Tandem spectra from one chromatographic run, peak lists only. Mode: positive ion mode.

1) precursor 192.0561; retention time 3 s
# high (above 30% of base peak)
151.0294 169.0399
# mid (5-30%)
87.0918 107.9600 149.0137 153.0275 167.0242 171.0380 179.0356
# low (below 5%)
87.0442 105.9631 123.9647 128.0195 134.9983 151.9500 152.0133 152.0326 170.0063 170.0434 177.0199 181.0336 192.0563

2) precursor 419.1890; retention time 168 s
# high (above 30% of base peak)
419.1887
# mid (5-30%)
70.0655 72.0811 86.0965 90.9766
# low (below 5%)
124.9393 130.0656 137.9295 145.0376 145.0442 151.0101 154.0293 170.8640 179.8119 206.8745 220.9340 256.1080 296.7848 333.7003

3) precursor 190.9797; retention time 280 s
# high (above 30% of base peak)
105.9631 128.0196 149.9531
# mid (5-30%)
59.0497 82.0140 100.0245 107.9599 110.0090 146.0302 151.0355 151.9497 167.9637
# low (below 5%)
57.0704 91.8915 106.9665 119.0494 121.9664 123.9646 133.0651 151.0292 166.9818 169.9605

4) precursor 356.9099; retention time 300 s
# high (above 30% of base peak)
90.9767 220.9349
# mid (5-30%)
82.9451 288.9221
# low (below 5%)
56.9161 64.9777 65.9278 71.0678 73.9765 79.9942 103.0993 204.0050 230.7722

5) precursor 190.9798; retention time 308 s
# high (above 30% of base peak)
105.9632 128.0196 149.9531
# mid (5-30%)
59.0496 82.0140 100.0245 107.9600 110.0089 146.0300 151.0294 151.0355 151.9501 166.9816 167.9635 169.0399
# low (below 5%)
68.9824 86.9927 120.9494 121.9664 123.9647 133.0653 169.9604

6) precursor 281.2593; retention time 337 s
# high (above 30% of base peak)
281.2589
# mid (5-30%)
69.0704 73.0401 82.9453 83.0858 90.9768 95.0857 97.1014 109.1015 121.1014 127.8850 146.0611 216.9512 221.2271 225.1028 238.1113 239.1178
# low (below 5%)
84.9599 214.8889 215.2578 234.9629 253.9079

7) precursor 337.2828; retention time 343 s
# high (above 30% of base peak)
337.2828
# mid (5-30%)
80.9480 89.0598 90.9767 97.1014 290.7114
# low (below 5%)
120.0351 131.8698 212.9665 240.8978 241.9136 244.1572 261.1152

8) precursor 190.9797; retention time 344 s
# high (above 30% of base peak)
105.9632 128.0196
# mid (5-30%)
59.0496 82.0141 100.0245 107.9601 110.0090 146.0301 149.9531 151.0295 151.0355 151.9501 167.9637
# low (below 5%)
58.0657 86.9928 119.0494 133.0651 146.0965 149.0240 166.9817 169.0398 169.9602

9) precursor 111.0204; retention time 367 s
# high (above 30% of base peak)
87.0042 88.0044
# mid (5-30%)
77.9990 89.0021 97.0097 98.0074
# low (below 5%)
58.0656 68.9938 69.0702 70.0655 72.9375 78.9992 90.9479 96.0094 105.0035

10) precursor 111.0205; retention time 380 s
# high (above 30% of base peak)
87.0042 88.0044 89.0021 97.0097
# mid (5-30%)
77.9990 98.0073
# low (below 5%)
55.9349 58.0656 69.0451 70.0655 72.9374 78.9991 83.0605 90.0008 90.9477 96.0095 100.0111

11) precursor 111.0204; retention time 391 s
# high (above 30% of base peak)
87.0042 88.0044 89.0021
# mid (5-30%)
77.9990 78.9991 97.0097 98.0074
# low (below 5%)
57.9353 58.0657 69.0451 70.0655 72.9375 79.9969 83.0604 90.9477 91.8921 94.0044 96.0094 98.9613 106.0148

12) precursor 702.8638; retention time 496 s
# high (above 30% of base peak)
90.9767 158.9643 226.9516
# mid (5-30%)
362.9265
# low (below 5%)
60.9859 80.9626 111.1490 147.8681 174.9390 183.8238 184.0734 205.8537 227.9545 242.9268 245.8926 256.9378 293.9185 294.9392 308.7665 311.1304 382.2372 571.5094

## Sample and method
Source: Homo sapiens
Mass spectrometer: Q Exactive
Preparation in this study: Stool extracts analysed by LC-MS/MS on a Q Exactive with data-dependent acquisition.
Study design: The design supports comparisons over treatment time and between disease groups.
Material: feces
Time: week 0
Clinical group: Crohn's disease
Data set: Untargeted Metabolomics Samples UCSD
